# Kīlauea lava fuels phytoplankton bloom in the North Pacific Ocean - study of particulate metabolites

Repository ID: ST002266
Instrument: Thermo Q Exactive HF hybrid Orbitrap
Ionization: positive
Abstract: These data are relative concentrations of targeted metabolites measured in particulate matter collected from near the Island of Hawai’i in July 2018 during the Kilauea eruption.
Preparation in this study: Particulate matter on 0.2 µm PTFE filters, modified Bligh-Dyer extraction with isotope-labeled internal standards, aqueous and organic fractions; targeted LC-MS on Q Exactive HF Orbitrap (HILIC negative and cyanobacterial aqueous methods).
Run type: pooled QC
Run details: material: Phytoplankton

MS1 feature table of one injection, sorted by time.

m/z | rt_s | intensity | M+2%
99.0142 | 427 | 4.5e4 | -
103.0344 | 427 | 3.7e4 | -
102.0271 | 428 | 6.7e4 | -
222.5734 | 428 | 5.3e4 | -
558.3491 | 428 | 1.1e5 | -
196.5498 | 428 | 6.2e4 | -
149.0234 | 429 | 3.6e5 | -
156.9907 | 429 | 3.4e5 | -
148.1059 | 429 | 7.1e4 | -
223.1381 | 429 | 5.0e4 | -
112.5199 | 429 | 3.8e4 | -
90.0089 | 429 | 3.5e4 | -
276.9334 | 429 | 3.4e4 | -
141.0065 | 430 | 3.3e4 | -
94.5461 | 430 | 1.2e5 | -
131.0351 | 431 | 3.5e4 | -
222.5731 | 431 | 5.6e4 | -
188.5635 | 431 | 2.2e5 | -
99.0141 | 431 | 4.7e4 | -
141.9836 | 432 | 7.4e4 | -
637.3079 | 433 | 5.1e4 | -
453.3439 | 433 | 4.0e4 | -
123.0406 | 434 | 8.3e5 | -
602.3753 | 434 | 8.3e4 | -
141.9835 | 434 | 8.2e4 | -
102.0267 | 434 | 6.6e4 | -
111.0236 | 434 | 3.8e4 | -
199.1329 | 434 | 3.6e4 | -
212.1646 | 434 | 3.2e5 | -
158.1540 | 434 | 1.4e5 | -
275.2331 | 434 | 3.4e4 | -
184.1697 | 434 | 3.3e4 | -
230.1752 | 435 | 2.2e5 | -
157.0859 | 435 | 4.3e4 | -
337.1436 | 435 | 4.2e4 | -
149.0234 | 435 | 3.6e5 | -
95.0496 | 435 | 3.4e5 | -
171.1015 | 435 | 3.8e4 | -
217.1436 | 435 | 4.2e4 | -
200.0328 | 436 | 7.9e4 | -
197.0200 | 436 | 5.0e4 | -
90.0089 | 436 | 3.5e4 | -
102.0430 | 436 | 4.2e4 | -
141.9835 | 437 | 6.6e4 | -
102.0274 | 437 | 7.8e4 | -
99.0139 | 437 | 5.0e4 | -
188.5635 | 438 | 2.0e5 | -
102.0415 | 438 | 7.2e4 | -
111.0206 | 438 | 7.8e5 | -
94.5460 | 438 | 1.4e5 | -
156.9907 | 438 | 3.4e5 | -
103.5323 | 438 | 5.6e4 | -
646.4013 | 438 | 4.8e4 | -
149.0234 | 439 | 3.1e5 | -
303.8838 | 439 | 3.8e4 | -
197.0202 | 440 | 6.0e4 | -
90.0089 | 440 | 4.0e4 | -
274.0897 | 440 | 3.4e4 | -
111.0206 | 441 | 6.5e5 | -
342.2641 | 441 | 8.6e4 | -
102.0417 | 441 | 8.2e4 | -
199.5656 | 441 | 6.5e4 | -
111.0206 | 442 | 7.6e5 | -
223.0637 | 442 | 4.2e4 | -
157.0859 | 443 | 4.7e4 | -
102.0917 | 443 | 8.4e4 | -
111.0206 | 444 | 8.2e5 | -
99.0141 | 444 | 4.4e4 | -
216.1959 | 444 | 1.7e5 | -
141.9836 | 444 | 7.9e4 | -
198.1853 | 444 | 5.6e4 | -
466.2288 | 445 | 4.5e4 | -
111.0206 | 446 | 7.8e5 | -
188.5634 | 446 | 1.8e5 | -
169.0171 | 446 | 4.8e4 | -
141.9835 | 446 | 8.4e4 | -
197.0200 | 446 | 5.8e4 | -
112.5196 | 446 | 3.6e4 | -
185.1536 | 447 | 3.8e4 | -
95.0496 | 447 | 2.7e5 | -
260.1134 | 447 | 9.3e4 | -
179.1260 | 447 | 3.3e4 | -
152.0386 | 447 | 3.3e4 | -
94.5461 | 447 | 1.2e5 | -
295.1505 | 447 | 7.8e4 | -
102.0916 | 448 | 8.6e4 | -
141.9835 | 448 | 7.3e4 | -
90.0088 | 449 | 3.7e4 | -
133.5301 | 449 | 3.3e4 | -
168.0099 | 449 | 9.2e4 | -
111.0205 | 449 | 8.4e5 | -
188.5634 | 449 | 2.2e5 | -
102.0917 | 449 | 9.0e4 | -
403.1030 | 449 | 3.4e4 | -
95.0496 | 450 | 3.0e5 | -
248.2496 | 450 | 3.4e4 | -
123.0406 | 450 | 7.1e5 | -
220.0789 | 450 | 1.1e5 | -
141.9835 | 450 | 7.8e4 | -
169.0088 | 450 | 7.7e4 | -
111.0206 | 451 | 7.8e5 | -
156.9907 | 451 | 3.3e5 | -
149.0234 | 451 | 3.8e5 | -
111.5411 | 451 | 3.0e5 | -
99.0141 | 452 | 4.4e4 | -
94.5458 | 452 | 1.2e5 | -
135.0805 | 452 | 3.9e4 | -
122.5567 | 452 | 3.5e4 | -
274.0897 | 452 | 3.3e4 | -
156.9907 | 452 | 3.3e5 | -
286.1569 | 452 | 6.1e4 | -
174.9990 | 453 | 3.3e4 | -
199.0536 | 453 | 3.3e4 | -
94.5462 | 453 | 1.2e5 | -
171.1015 | 453 | 3.7e4 | -
90.0089 | 454 | 4.0e4 | -
141.9835 | 454 | 8.1e4 | -
90.0088 | 455 | 4.3e4 | -
158.9811 | 456 | 2.2e5 | -
111.0206 | 456 | 7.7e5 | -
484.2697 | 456 | 8.9e4 | -
202.2166 | 456 | 8.7e4 | -
144.9709 | 456 | 3.4e4 | -
99.0140 | 457 | 4.5e4 | -
304.6904 | 457 | 3.3e4 | -
102.0411 | 458 | 7.8e4 | -
102.0916 | 458 | 8.9e4 | -
141.9835 | 458 | 8.0e4 | -
112.5196 | 458 | 3.5e4 | -
218.2115 | 458 | 3.4e4 | -
214.1801 | 458 | 1.6e5 | -
111.0206 | 459 | 8.3e5 | -
188.5634 | 459 | 2.3e5 | -
90.0088 | 459 | 3.8e4 | -
156.9907 | 459 | 3.1e5 | -
267.1591 | 459 | 7.2e4 | -
141.9836 | 460 | 7.0e4 | -
149.0234 | 460 | 3.2e5 | -
197.1537 | 460 | 4.9e4 | -
249.1486 | 460 | 3.4e4 | -
94.5460 | 461 | 1.2e5 | -
102.0917 | 461 | 8.8e4 | -
222.5739 | 461 | 5.4e4 | -
118.1229 | 461 | 3.5e4 | -
111.0234 | 461 | 3.3e4 | -
123.0406 | 462 | 6.7e5 | -
99.0141 | 462 | 5.1e4 | -
156.9907 | 463 | 3.2e5 | -
112.5198 | 463 | 3.7e4 | -
111.0920 | 463 | 3.5e4 | -
222.5720 | 463 | 6.7e4 | -
188.5634 | 463 | 1.8e5 | -
141.9835 | 464 | 9.5e4 | -
99.5127 | 464 | 3.4e4 | -
94.5461 | 464 | 1.2e5 | -
196.5498 | 465 | 6.5e4 | -
200.9913 | 465 | 5.8e4 | -
176.5537 | 465 | 3.5e4 | -
188.5634 | 466 | 2.3e5 | -
348.2745 | 466 | 3.6e4 | -
288.9389 | 466 | 7.2e4 | -
144.9690 | 466 | 3.6e4 | -
111.5380 | 467 | 5.0e4 | -
141.9836 | 468 | 8.3e4 | -
99.0141 | 468 | 4.6e4 | -
276.0148 | 469 | 5.2e4 | -
251.1278 | 469 | 4.3e4 | -
195.0200 | 469 | 3.6e4 | -
111.0206 | 469 | 8.0e5 | -
94.5464 | 469 | 1.3e5 | -
141.9835 | 469 | 6.1e4 | -
157.0860 | 469 | 4.2e4 | -
357.1686 | 469 | 3.6e4 | -
149.0234 | 469 | 3.2e5 | -
304.1756 | 469 | 7.0e4 | -
309.1309 | 469 | 6.0e4 | -
144.9945 | 470 | 3.4e4 | -
290.2690 | 470 | 5.3e4 | -
141.9835 | 471 | 7.3e4 | -
147.0078 | 471 | 3.3e4 | -
171.1015 | 471 | 3.6e4 | -
156.9906 | 472 | 3.2e5 | -
304.6904 | 472 | 3.8e4 | -
110.0116 | 472 | 3.4e4 | -
141.9835 | 473 | 8.3e4 | -
169.0087 | 473 | 6.7e4 | -
94.5462 | 473 | 1.2e5 | -
188.5634 | 473 | 1.8e5 | -
262.2378 | 473 | 9.9e4 | -
265.1039 | 474 | 1.2e5 | -
102.0275 | 474 | 8.0e4 | -
99.0138 | 474 | 4.0e4 | -
144.9707 | 474 | 3.5e4 | -
122.5384 | 474 | 3.5e4 | -
171.1380 | 474 | 3.3e4 | -
111.0235 | 475 | 4.0e4 | -
90.0088 | 475 | 3.3e4 | -
272.1857 | 475 | 2.5e5 | -
141.9835 | 475 | 7.1e4 | -
119.0856 | 475 | 3.8e4 | -
255.1592 | 475 | 6.3e5 | -
195.1380 | 475 | 6.9e4 | -
171.1014 | 476 | 3.4e4 | -
300.2170 | 476 | 8.6e4 | -
228.1053 | 476 | 3.7e4 | -
111.0206 | 476 | 7.1e5 | -
111.5411 | 477 | 3.0e5 | -
169.0087 | 477 | 7.0e4 | -
222.5733 | 477 | 6.3e4 | -
348.2019 | 477 | 5.6e4 | -
245.1748 | 477 | 3.4e4 | -
156.9907 | 477 | 3.2e5 | -
289.2486 | 477 | 1.2e5 | -
163.1482 | 477 | 3.8e4 | -
95.0496 | 478 | 2.1e5 | -
198.1854 | 478 | 1.7e5 | -
266.1728 | 478 | 1.4e5 | -
94.5462 | 478 | 1.2e5 | -
180.1747 | 478 | 8.5e4 | -
181.1587 | 478 | 4.2e4 | -
182.5992 | 478 | 3.5e4 | -
102.0271 | 478 | 6.1e4 | -
144.9934 | 478 | 3.5e4 | -
169.0088 | 478 | 6.6e4 | -
102.0415 | 479 | 7.4e4 | -
358.1749 | 479 | 6.4e4 | -
236.0856 | 479 | 3.4e4 | -
110.0286 | 479 | 3.4e4 | -
95.0496 | 479 | 2.1e5 | -
99.0141 | 479 | 4.7e4 | -
351.1591 | 479 | 3.7e4 | -
231.1591 | 480 | 4.3e4 | -
146.5187 | 480 | 3.4e4 | -
141.9836 | 480 | 8.2e4 | -
157.0860 | 480 | 4.1e4 | -
173.9577 | 480 | 3.5e4 | -
232.1908 | 481 | 3.6e4 | -
111.5378 | 481 | 4.4e4 | -
303.8838 | 481 | 4.0e4 | -
156.9906 | 481 | 3.3e5 | -
111.0206 | 482 | 8.2e5 | -
149.0234 | 482 | 3.7e5 | -
311.1364 | 482 | 4.0e4 | -
95.0496 | 482 | 2.1e5 | -
94.5469 | 482 | 9.1e4 | -
141.9834 | 482 | 8.5e4 | -
156.9907 | 484 | 3.1e5 | -
90.0089 | 484 | 4.3e4 | -
114.0174 | 484 | 3.4e4 | -
102.0271 | 484 | 5.4e4 | -
111.0920 | 484 | 4.6e4 | -
222.5740 | 485 | 6.3e4 | -
144.9942 | 485 | 4.0e4 | -
102.0414 | 485 | 8.7e4 | -
200.9913 | 485 | 5.7e4 | -
122.5566 | 485 | 3.9e4 | -
110.0283 | 485 | 3.8e4 | -
303.8837 | 486 | 3.9e4 | -
112.9671 | 486 | 3.6e4 | -
219.1873 | 486 | 3.3e4 | -
249.1850 | 487 | 3.4e4 | -
111.0206 | 487 | 8.3e5 | -
156.9907 | 487 | 3.1e5 | -
430.2833 | 487 | 4.6e4 | -
112.0375 | 487 | 3.7e4 | -
95.0496 | 488 | 2.5e5 | -
122.5566 | 488 | 3.9e4 | -
110.0279 | 488 | 3.8e4 | -
139.0294 | 488 | 3.5e4 | -
102.0412 | 488 | 8.3e4 | -
207.9854 | 488 | 3.3e4 | -
171.1015 | 488 | 3.3e4 | -
102.0918 | 488 | 9.7e4 | -
141.9836 | 488 | 6.8e4 | -
190.0582 | 488 | 3.9e4 | -
276.9132 | 489 | 1.5e5 | -
192.0224 | 489 | 3.3e4 | -
188.5634 | 489 | 2.1e5 | -
99.0140 | 489 | 4.5e4 | -
176.5538 | 489 | 3.4e4 | -
295.2268 | 489 | 6.2e4 | -
107.0495 | 489 | 3.9e4 | -
95.0496 | 490 | 2.8e5 | -
123.0459 | 490 | 2.2e5 | -
98.0140 | 490 | 3.5e4 | -
94.5459 | 491 | 1.6e5 | -
222.5735 | 491 | 6.6e4 | -
274.0897 | 491 | 3.7e4 | -
149.0234 | 492 | 3.3e5 | -
102.0274 | 492 | 8.4e4 | -
99.0141 | 492 | 5.4e4 | -
110.0128 | 492 | 3.8e4 | -
304.6904 | 492 | 3.5e4 | -
331.2479 | 492 | 1.2e5 | -
313.2374 | 492 | 4.4e4 | -
372.0633 | 492 | 4.3e4 | -
181.0902 | 492 | 7.9e4 | -
340.0901 | 492 | 4.3e4 | -
311.1367 | 492 | 3.4e4 | -
169.0088 | 493 | 6.9e4 | -
230.2480 | 493 | 3.6e4 | -
141.9835 | 493 | 8.4e4 | -
111.0206 | 493 | 8.3e5 | -
179.1067 | 493 | 4.0e4 | -
218.1572 | 493 | 4.4e4 | -
123.0406 | 494 | 6.9e5 | -
285.1375 | 494 | 6.5e4 | -
315.0962 | 494 | 3.4e4 | -
228.2323 | 494 | 3.3e4 | -
156.9907 | 494 | 3.2e5 | -
109.0652 | 494 | 3.3e4 | -
392.2877 | 495 | 3.4e4 | -
156.9841 | 495 | 7.3e5 | -
223.1626 | 495 | 1.9e5 | -
283.1418 | 495 | 6.4e4 | -
222.5737 | 496 | 6.1e4 | -
112.9671 | 496 | 3.4e4 | -
111.0206 | 497 | 8.5e5 | -
156.9907 | 497 | 3.1e5 | -
225.1962 | 497 | 2.9e5 | -
102.0276 | 497 | 8.2e4 | -
172.1152 | 497 | 3.9e4 | -
122.5385 | 497 | 3.9e4 | -
144.9709 | 497 | 3.9e4 | -
90.0089 | 497 | 3.7e4 | -
110.0125 | 497 | 3.5e4 | -
139.0055 | 497 | 3.5e4 | -
101.7687 | 497 | 3.3e4 | -
123.5475 | 497 | 3.4e4 | -
325.1256 | 497 | 3.6e4 | -
188.5635 | 498 | 1.9e5 | -
156.9907 | 498 | 3.0e5 | -
116.0529 | 498 | 1.0e5 | -
99.0142 | 498 | 5.7e4 | -
102.0431 | 498 | 4.2e4 | -
123.0406 | 499 | 6.6e5 | -
276.9889 | 499 | 4.0e4 | -
111.0206 | 500 | 8.4e5 | -
94.5461 | 500 | 1.5e5 | -
90.0087 | 500 | 3.3e4 | -
176.5538 | 501 | 3.7e4 | -
149.0234 | 502 | 3.0e5 | -
183.1358 | 502 | 5.4e4 | -
112.5198 | 502 | 3.5e4 | -
171.1014 | 502 | 3.5e4 | -
282.8568 | 503 | 3.3e4 | -
111.0206 | 503 | 8.4e5 | -
141.9836 | 503 | 8.7e4 | -
188.5634 | 503 | 1.9e5 | -
268.1544 | 503 | 5.8e4 | -
114.0174 | 504 | 3.9e4 | -
392.2876 | 504 | 3.7e4 | -
133.5301 | 504 | 3.3e4 | -
222.5733 | 504 | 6.2e4 | -
392.1341 | 504 | 4.6e4 | -
94.5464 | 504 | 1.3e5 | -
260.2586 | 505 | 3.3e4 | -
111.5381 | 505 | 5.0e4 | -
141.9835 | 506 | 7.5e4 | -
168.9987 | 506 | 3.5e4 | -
229.1799 | 507 | 5.8e4 | -
250.1779 | 508 | 1.2e5 | -
211.1693 | 508 | 1.1e5 | -
193.1588 | 508 | 8.9e4 | -
175.1482 | 508 | 5.8e4 | -
94.5460 | 508 | 1.4e5 | -
273.2537 | 508 | 8.1e4 | -
131.0351 | 508 | 4.8e4 | -
90.0089 | 508 | 4.1e4 | -
200.9913 | 509 | 5.8e4 | -
331.2480 | 509 | 5.4e4 | -
189.9798 | 509 | 3.4e4 | -
102.0274 | 509 | 7.6e4 | -
222.5749 | 509 | 6.1e4 | -
265.1800 | 509 | 5.4e4 | -
133.0330 | 509 | 3.6e4 | -
111.0206 | 510 | 8.4e5 | -
169.0088 | 510 | 7.2e4 | -
156.9907 | 510 | 3.6e5 | -
141.9836 | 510 | 8.1e4 | -
99.0140 | 510 | 4.8e4 | -
185.9647 | 510 | 3.4e4 | -
269.2112 | 511 | 7.5e4 | -
244.9574 | 511 | 5.7e4 | -
133.5301 | 511 | 4.0e4 | -
112.5195 | 511 | 3.4e4 | -
95.0496 | 511 | 1.9e5 | -
222.5754 | 511 | 5.8e4 | -
132.0353 | 511 | 6.3e4 | -
102.0917 | 512 | 7.8e4 | -
99.0141 | 512 | 4.3e4 | -
276.0149 | 512 | 7.4e4 | -
111.0206 | 513 | 8.1e5 | -
172.1696 | 513 | 1.3e5 | -
240.1960 | 515 | 3.4e4 | -
141.9835 | 515 | 8.1e4 | -
235.1330 | 515 | 3.6e4 | -
99.0141 | 516 | 4.4e4 | -
271.0029 | 516 | 4.8e4 | -
111.0206 | 516 | 8.1e5 | -
